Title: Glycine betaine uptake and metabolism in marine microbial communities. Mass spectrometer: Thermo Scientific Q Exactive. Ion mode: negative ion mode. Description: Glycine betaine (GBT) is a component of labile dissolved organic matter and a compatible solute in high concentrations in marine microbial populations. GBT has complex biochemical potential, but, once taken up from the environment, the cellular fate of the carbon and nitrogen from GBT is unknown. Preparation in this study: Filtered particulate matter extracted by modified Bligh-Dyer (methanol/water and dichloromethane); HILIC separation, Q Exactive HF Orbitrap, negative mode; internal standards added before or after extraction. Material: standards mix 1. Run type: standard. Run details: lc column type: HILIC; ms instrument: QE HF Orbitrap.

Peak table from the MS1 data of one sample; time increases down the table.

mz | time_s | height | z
82.0286 | 791 | 5.7e5 | -
105.0447 | 791 | 3.8e5 | -
133.0510 | 791 | 3.7e5 | -
125.0346 | 791 | 2.3e5 | -
97.0396 | 791 | 2.2e5 | -
144.0558 | 791 | 1.8e5 | -
96.0080 | 791 | 1.6e5 | -
94.9892 | 791 | 1.4e5 | -
163.0618 | 792 | 6.2e5 | -
120.0556 | 792 | 5.2e5 | -
122.0349 | 792 | 5.0e5 | -
134.0350 | 792 | 5.0e5 | -
123.0553 | 792 | 4.5e5 | -
171.0668 | 792 | 4.4e5 | -
124.0506 | 792 | 4.4e5 | -
157.0511 | 792 | 3.9e5 | -
95.0239 | 792 | 3.8e5 | -
130.0400 | 792 | 3.8e5 | -
110.0348 | 792 | 3.8e5 | -
111.0553 | 792 | 3.7e5 | -
118.0400 | 792 | 3.7e5 | -
186.0780 | 792 | 3.4e5 | -
175.0619 | 792 | 3.2e5 | -
65.9972 | 792 | 3.0e5 | -
147.0667 | 792 | 2.6e5 | -
177.0775 | 792 | 2.0e5 | -
121.0396 | 792 | 1.9e5 | -
171.1383 | 792 | 1.4e5 | -
72.9919 | 792 | 1.3e5 | -
61.0050 | 793 | 2.5e5 | -
237.1244 | 793 | 1.2e5 | -
135.9442 | 793 | 8.9e4 | -
227.8749 | 794 | 2.0e5 | -
148.0507 | 795 | 7.3e5 | -
159.0668 | 795 | 4.3e5 | -
382.5507 | 795 | 2.4e5 | -
76.0028 | 795 | 1.6e5 | -
134.0714 | 795 | 1.5e5 | -
439.0965 | 795 | 9.5e4 | -
852.1091 | 796 | 2.9e5 | -
60.9565 | 796 | 2.7e5 | -
215.0739 | 796 | 1.7e5 | -
403.5558 | 797 | 6.0e5 | -
255.0322 | 798 | 2.2e5 | -
95.9790 | 798 | 1.8e5 | -
72.0079 | 799 | 1.6e5 | -
163.0617 | 800 | 6.5e5 | -
131.0353 | 800 | 6.0e5 | -
148.0507 | 800 | 5.6e5 | -
90.0086 | 800 | 1.7e5 | -
100.0392 | 800 | 1.4e5 | -
108.0556 | 800 | 1.1e5 | -
61.0173 | 801 | 8.9e5 | -
146.0714 | 802 | 1.3e5 | -
87.0188 | 803 | 1.4e5 | -
404.0577 | 804 | 1.7e5 | -
105.9348 | 804 | 1.2e5 | -
61.0104 | 804 | 1.5e5 | -
118.0400 | 805 | 3.3e5 | -
114.9351 | 806 | 1.8e5 | -
194.9054 | 806 | 1.6e5 | -
199.1697 | 807 | 8.1e4 | -
61.0268 | 808 | 2.6e5 | -
210.0591 | 809 | 2.0e5 | -
158.9337 | 809 | 7.7e4 | -
116.9275 | 810 | 5.8e5 | -
214.0805 | 810 | 2.1e5 | -
129.0911 | 810 | 1.1e5 | -
115.0026 | 810 | 1.1e5 | -
228.0699 | 810 | 1.0e5 | -
176.9319 | 811 | 1.7e5 | -
95.9790 | 811 | 1.3e5 | -
259.0226 | 812 | 9.4e5 | -
103.9978 | 812 | 1.9e5 | -
138.9696 | 813 | 5.0e5 | -
149.0083 | 813 | 2.7e5 | -
131.0353 | 814 | 7.3e5 | -
118.0400 | 814 | 4.1e5 | -
121.0508 | 814 | 4.0e5 | -
133.0510 | 814 | 3.8e5 | -
144.0558 | 814 | 2.8e5 | -
92.0242 | 815 | 9.4e5 | -
136.0506 | 815 | 9.2e5 | -
148.0507 | 815 | 8.4e5 | -
163.0618 | 815 | 7.6e5 | -
82.0399 | 815 | 7.4e5 | -
122.0349 | 815 | 7.4e5 | -
82.0286 | 815 | 7.0e5 | -
134.0350 | 815 | 6.9e5 | -
150.0664 | 815 | 6.4e5 | -
120.0556 | 815 | 6.1e5 | -
171.0669 | 815 | 5.5e5 | -
157.0512 | 815 | 4.8e5 | -
105.0447 | 815 | 4.6e5 | -
159.0668 | 815 | 4.5e5 | -
81.0446 | 815 | 4.5e5 | -
107.0239 | 815 | 4.3e5 | -
123.0553 | 815 | 4.1e5 | -
175.0618 | 815 | 4.1e5 | -
124.0506 | 815 | 4.0e5 | -
95.0239 | 815 | 4.0e5 | -
86.0236 | 815 | 3.8e5 | -
111.0553 | 815 | 3.8e5 | -
147.0667 | 815 | 3.8e5 | -
108.0192 | 815 | 3.7e5 | -
186.0779 | 815 | 3.7e5 | -
110.0348 | 815 | 3.6e5 | -
99.0188 | 815 | 3.5e5 | -
189.0776 | 815 | 3.5e5 | -
149.0460 | 815 | 3.4e5 | -
162.0665 | 815 | 3.3e5 | -
97.0396 | 815 | 3.3e5 | -
74.0235 | 815 | 3.2e5 | -
60.9566 | 815 | 3.0e5 | -
177.0775 | 815 | 3.0e5 | -
138.0663 | 815 | 2.8e5 | -
198.0781 | 815 | 2.5e5 | -
114.0185 | 815 | 2.4e5 | -
336.8588 | 815 | 1.2e5 | -
114.9351 | 816 | 2.2e5 | -
60.9796 | 817 | 2.7e5 | -
356.9902 | 818 | 2.2e5 | -
227.8719 | 819 | 4.1e5 | -
61.0016 | 820 | 8.2e5 | -
232.8744 | 820 | 3.3e5 | -
138.9367 | 820 | 1.7e5 | -
292.8952 | 821 | 9.4e5 | -
96.7139 | 821 | 7.8e5 | -
184.0068 | 821 | 4.7e5 | -
61.0359 | 821 | 3.6e5 | -
96.8698 | 821 | 2.7e5 | -
97.0292 | 821 | 2.7e5 | -
217.8973 | 821 | 2.5e5 | -
205.1594 | 821 | 1.8e5 | -
95.9510 | 822 | 3.3e5 | -
218.9050 | 822 | 3.3e5 | -
61.0099 | 822 | 1.8e5 | -
174.9367 | 823 | 5.6e5 | -
314.8769 | 823 | 5.0e5 | -
412.8316 | 823 | 3.0e5 | -
100.9589 | 823 | 2.4e5 | -
227.8750 | 823 | 3.4e5 | -
198.9270 | 823 | 2.9e5 | -
97.2049 | 824 | 8.0e5 | -
117.0182 | 824 | 4.6e5 | -
218.8936 | 825 | 3.4e5 | -
81.9520 | 825 | 3.1e5 | -
152.9167 | 826 | 5.6e5 | -
198.9186 | 826 | 3.2e5 | -
82.0286 | 827 | 6.3e5 | -
88.0028 | 827 | 3.5e5 | -
148.0508 | 828 | 9.0e5 | -
134.0350 | 828 | 8.6e5 | -
136.0506 | 828 | 8.2e5 | -
121.0509 | 828 | 7.8e5 | -
82.0398 | 828 | 7.6e5 | -
95.0241 | 828 | 7.4e5 | -
133.0510 | 828 | 6.8e5 | -
163.0618 | 828 | 6.8e5 | -
107.0239 | 828 | 6.7e5 | -
98.0235 | 828 | 6.1e5 | -
159.0668 | 828 | 6.1e5 | -
123.0553 | 828 | 5.6e5 | -
124.0506 | 828 | 4.5e5 | -
186.0780 | 828 | 4.3e5 | -
175.0619 | 828 | 4.3e5 | -
74.0235 | 828 | 4.3e5 | -
99.0187 | 828 | 3.8e5 | -
121.0396 | 828 | 3.4e5 | -
114.0185 | 828 | 2.7e5 | -
137.9398 | 828 | 2.7e5 | -
213.0728 | 830 | 1.9e5 | -
131.0353 | 833 | 8.9e5 | -
157.0511 | 833 | 7.5e5 | -
130.0401 | 833 | 7.1e5 | -
118.0400 | 833 | 7.0e5 | -
120.0556 | 833 | 6.6e5 | -
171.0669 | 833 | 6.5e5 | -
162.0665 | 833 | 3.8e5 | -
177.0776 | 833 | 2.8e5 | -
144.0557 | 833 | 2.8e5 | -
61.0088 | 833 | 1.7e5 | -
236.8835 | 833 | 1.5e5 | -
90.0086 | 834 | 4.4e5 | -
138.9366 | 834 | 1.9e5 | -
254.6978 | 835 | 3.0e5 | -
61.0051 | 836 | 2.2e5 | -
61.0097 | 836 | 2.2e5 | -
205.1594 | 836 | 1.5e5 | -
65.0133 | 837 | 8.8e5 | -
148.0507 | 837 | 6.9e5 | -
163.0617 | 837 | 6.6e5 | -
196.8849 | 837 | 2.5e5 | -
282.9532 | 837 | 1.0e5 | -
103.9978 | 838 | 1.8e5 | -
184.9851 | 839 | 2.2e5 | -
264.9425 | 840 | 5.1e5 | -
166.9743 | 840 | 4.3e5 | -
227.8708 | 840 | 2.3e5 | -
149.0083 | 840 | 1.4e5 | -
61.0430 | 840 | 1.2e5 | -
129.0912 | 840 | 1.1e5 | -
138.0187 | 843 | 1.2e5 | -
166.0536 | 846 | 1.7e5 | -
128.9670 | 846 | 1.5e5 | -
78.9579 | 846 | 3.0e5 | -
105.9348 | 846 | 1.4e5 | -
157.0116 | 846 | 1.2e5 | -
61.0165 | 847 | 8.9e5 | -
289.1157 | 847 | 1.6e5 | -
135.9442 | 847 | 1.3e5 | -
403.5562 | 847 | 1.2e5 | -
72.0079 | 847 | 1.2e5 | -
91.0290 | 848 | 7.7e5 | -
61.9982 | 848 | 2.1e5 | -
144.0558 | 848 | 1.9e5 | -
130.0400 | 850 | 4.1e5 | -
60.9790 | 850 | 2.7e5 | -
187.0617 | 850 | 1.3e5 | -
90.0086 | 850 | 1.2e5 | -
60.8695 | 851 | 6.2e5 | -
114.9352 | 851 | 2.0e5 | -
123.9010 | 851 | 1.4e5 | -
61.0077 | 851 | 1.4e5 | -
141.0004 | 851 | 1.0e5 | -
118.9410 | 852 | 5.6e5 | -
112.9981 | 852 | 1.8e5 | -
100.0393 | 855 | 1.1e5 | -
122.0349 | 856 | 9.6e5 | -
120.0556 | 856 | 8.5e5 | -
82.0286 | 856 | 8.4e5 | -
134.0350 | 856 | 8.2e5 | -
82.0398 | 856 | 7.9e5 | -
171.0669 | 856 | 7.8e5 | -
157.0512 | 856 | 7.3e5 | -
105.0447 | 856 | 7.2e5 | -
159.0667 | 856 | 7.0e5 | -
150.0664 | 856 | 6.8e5 | -
130.0401 | 856 | 6.7e5 | -
186.0779 | 856 | 6.7e5 | -
133.0510 | 856 | 6.6e5 | -
118.0400 | 856 | 6.4e5 | -
95.0239 | 856 | 6.2e5 | -
124.0506 | 856 | 5.7e5 | -
81.0446 | 856 | 5.6e5 | -
147.0668 | 856 | 5.4e5 | -
110.0348 | 856 | 5.4e5 | -
162.0665 | 856 | 5.2e5 | -
138.0663 | 856 | 4.5e5 | -
111.0552 | 856 | 4.3e5 | -
125.0345 | 856 | 3.9e5 | -
121.0397 | 856 | 3.6e5 | -
177.0776 | 856 | 2.8e5 | -
227.8742 | 856 | 2.0e5 | -
80.0105 | 856 | 1.7e5 | -
94.0286 | 856 | 1.5e5 | -
171.1383 | 856 | 1.3e5 | -
61.0269 | 859 | 2.8e5 | -
131.0353 | 860 | 6.2e5 | -
60.8695 | 860 | 6.1e5 | -
60.9577 | 860 | 1.6e5 | -
237.1245 | 862 | 9.6e4 | -
134.0463 | 863 | 1.0e5 | -
115.0026 | 863 | 7.5e4 | -
175.0242 | 863 | 1.8e5 | -
214.0808 | 864 | 2.5e5 | -
61.9983 | 864 | 1.6e5 | -
138.0187 | 865 | 1.1e5 | -
129.0910 | 865 | 1.0e5 | -
100.0029 | 867 | 1.2e5 | -
166.9745 | 867 | 9.0e4 | -
118.9409 | 869 | 2.0e5 | -
114.9351 | 869 | 1.5e5 | -
240.8707 | 869 | 1.0e5 | -
112.9845 | 870 | 1.8e5 | -
205.1594 | 870 | 1.5e5 | -
98.9548 | 870 | 1.4e5 | -
122.0349 | 871 | 8.4e5 | -
65.0133 | 871 | 8.1e5 | -
60.8696 | 871 | 6.1e5 | -
150.0664 | 871 | 5.5e5 | -
110.0349 | 871 | 4.5e5 | -
108.0192 | 871 | 4.2e5 | -
149.0460 | 871 | 4.2e5 | -
111.0553 | 871 | 4.2e5 | -
189.0777 | 871 | 4.0e5 | -
111.0189 | 871 | 2.8e5 | -
137.0347 | 871 | 2.5e5 | -
68.0130 | 873 | 8.1e5 | -
61.0174 | 873 | 7.8e5 | -
124.0506 | 873 | 4.8e5 | -
96.0080 | 873 | 1.6e5 | -
162.9593 | 873 | 9.9e4 | -
238.8700 | 873 | 9.6e4 | -
87.0440 | 875 | 3.2e5 | -
144.0558 | 875 | 3.0e5 | -
61.0038 | 875 | 2.5e5 | -
92.0242 | 876 | 9.2e5 | -
134.0350 | 876 | 9.2e5 | -
171.0669 | 876 | 9.2e5 | -
120.0557 | 876 | 9.0e5 | -
121.0509 | 876 | 8.9e5 | -
157.0512 | 876 | 8.3e5 | -
133.0510 | 876 | 7.6e5 | -
118.0400 | 876 | 7.3e5 | -
150.0664 | 876 | 6.9e5 | -
175.0619 | 876 | 6.0e5 | -
162.0665 | 876 | 5.6e5 | -
107.0240 | 876 | 5.5e5 | -
90.0086 | 876 | 5.5e5 | -
147.0667 | 876 | 5.2e5 | -
121.0397 | 876 | 4.8e5 | -
95.0239 | 876 | 4.5e5 | -
173.0826 | 876 | 4.4e5 | -
187.0620 | 876 | 4.0e5 | -
93.0082 | 876 | 3.8e5 | -
172.0622 | 876 | 3.8e5 | -
177.0776 | 876 | 3.8e5 | -
173.0461 | 876 | 3.2e5 | -
116.0244 | 876 | 3.1e5 | -
161.0460 | 876 | 2.7e5 | -
135.0554 | 876 | 2.5e5 | -
210.0782 | 876 | 2.1e5 | -
158.0464 | 876 | 2.0e5 | -
134.0714 | 876 | 1.7e5 | -
72.0079 | 876 | 1.6e5 | -
183.0672 | 876 | 1.5e5 | -
100.0029 | 876 | 1.0e5 | -
76.9688 | 877 | 2.0e5 | -
213.0733 | 877 | 1.8e5 | -
92.0494 | 877 | 1.6e5 | -
78.9579 | 877 | 1.3e5 | -
61.0165 | 878 | 7.6e5 | -
238.9485 | 878 | 1.5e5 | -
95.9790 | 881 | 1.4e5 | -
61.0018 | 882 | 6.4e5 | -
117.0183 | 882 | 3.6e5 | -
60.9997 | 883 | 9.1e5 | -
136.9391 | 883 | 2.2e5 | -
60.9752 | 884 | 1.3e5 | -
171.1383 | 885 | 1.2e5 | -
105.0447 | 887 | 4.6e5 | -
90.0086 | 887 | 4.5e5 | -
177.0776 | 887 | 1.9e5 | -
213.0729 | 887 | 1.6e5 | -
259.0227 | 887 | 1.3e5 | -
119.0241 | 887 | 1.3e5 | -
61.0430 | 887 | 9.8e4 | -
60.8696 | 887 | 6.5e5 | -
103.0025 | 887 | 1.7e5 | -
192.0226 | 887 | 9.5e4 | -
118.9410 | 889 | 1.9e5 | -
129.0911 | 889 | 1.7e5 | -
98.9547 | 890 | 3.3e5 | -
128.0343 | 890 | 1.2e5 | -
72.9919 | 890 | 1.2e5 | -
239.1066 | 890 | 7.3e4 | -
61.0268 | 891 | 3.2e5 | -
166.0536 | 891 | 1.8e5 | -
100.0393 | 891 | 1.2e5 | -
78.9579 | 891 | 8.0e4 | -
101.0345 | 892 | 9.7e4 | -
103.0390 | 892 | 8.8e4 | -
66.0086 | 893 | 6.5e5 | -
136.0506 | 893 | 6.3e5 | -
92.0242 | 893 | 6.2e5 | -
122.0349 | 893 | 5.7e5 | -
189.0776 | 893 | 3.0e5 | -
147.0668 | 893 | 2.4e5 | -
108.0192 | 893 | 2.3e5 | -
121.0396 | 893 | 1.7e5 | -
93.0082 | 894 | 1.8e5 | -
138.0187 | 898 | 1.4e5 | -
140.9646 | 899 | 2.3e5 | -
88.9868 | 899 | 1.3e5 | -
60.8695 | 900 | 4.5e5 | -
61.0092 | 900 | 1.6e5 | -
117.9276 | 901 | 1.9e5 | -
222.9147 | 901 | 1.1e5 | -
61.0017 | 902 | 6.6e5 | -
60.9568 | 904 | 2.7e5 | -
143.9147 | 905 | 1.8e5 | -
99.9246 | 905 | 1.7e5 | -
100.0029 | 905 | 6.8e4 | -
68.0130 | 906 | 9.3e5 | -
61.0163 | 906 | 8.9e5 | -
92.0243 | 906 | 7.4e5 | -
120.0556 | 906 | 6.5e5 | -
131.0353 | 906 | 6.0e5 | -
138.0663 | 906 | 4.5e5 | -
137.0347 | 906 | 2.7e5 | -
76.0028 | 906 | 2.2e5 | -
116.0243 | 906 | 1.7e5 | -
210.0782 | 906 | 1.4e5 | -
135.9441 | 906 | 9.8e4 | -
194.9053 | 907 | 1.6e5 | -
76.9868 | 907 | 1.5e5 | -
135.0555 | 907 | 1.4e5 | -
165.0774 | 907 | 1.3e5 | -
196.0623 | 907 | 1.0e5 | -
